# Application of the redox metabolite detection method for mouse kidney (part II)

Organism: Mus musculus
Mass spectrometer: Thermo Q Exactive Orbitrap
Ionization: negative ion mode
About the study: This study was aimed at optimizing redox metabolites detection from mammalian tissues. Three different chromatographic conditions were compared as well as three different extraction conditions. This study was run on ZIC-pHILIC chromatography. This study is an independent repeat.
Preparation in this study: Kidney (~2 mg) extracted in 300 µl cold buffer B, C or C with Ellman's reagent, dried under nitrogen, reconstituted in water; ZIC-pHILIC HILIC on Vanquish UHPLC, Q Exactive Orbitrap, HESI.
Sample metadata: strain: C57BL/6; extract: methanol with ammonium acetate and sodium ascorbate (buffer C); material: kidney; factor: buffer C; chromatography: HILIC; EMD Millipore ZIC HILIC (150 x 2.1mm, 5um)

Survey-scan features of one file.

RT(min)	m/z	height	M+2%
10.56	269.091	1.4e5	-
10.56	376.021	1.2e5	-
10.56	241.217	1.1e5	-
10.56	285.997	9.7e4	-
10.56	239.993	8.9e4	-
10.56	575.885	7.7e4	-
10.56	297.956	7.6e4	-
10.56	379.009	7.5e4	-
10.56	596.945	7.4e4	-
10.58	335.966	3.8e5	-
10.59	358.103	7.1e5	-
10.59	196.895	2.8e5	-
10.59	196.951	2.8e5	-
10.59	133.019	2.8e5	-
10.59	531.919	2.1e5	-
10.59	672.941	1.7e5	-
10.59	433.943	1.7e5	-
10.59	236.903	1.3e5	-
10.59	715.985	1.2e5	-
10.59	178.940	1.2e5	-
10.59	574.963	1.2e5	-
10.59	141.009	1.2e5	-
10.59	170.994	1.0e5	-
10.59	350.041	1.0e5	-
10.59	98.025	1.0e5	-
10.59	792.902	9.8e4	-
10.59	555.866	9.8e4	-
10.59	232.893	7.2e4	-
10.61	271.105	6.0e5	-
10.61	275.022	4.5e5	-
10.61	420.022	2.6e5	-
10.61	335.043	1.9e5	-
10.63	174.947	5.9e5	-
10.63	135.019	5.7e5	-
10.63	98.974	3.4e5	-
10.63	512.823	3.1e5	-
10.63	118.952	3.0e5	-
10.63	336.062	2.7e5	-
10.63	230.991	2.6e5	-
10.63	88.988	2.5e5	-
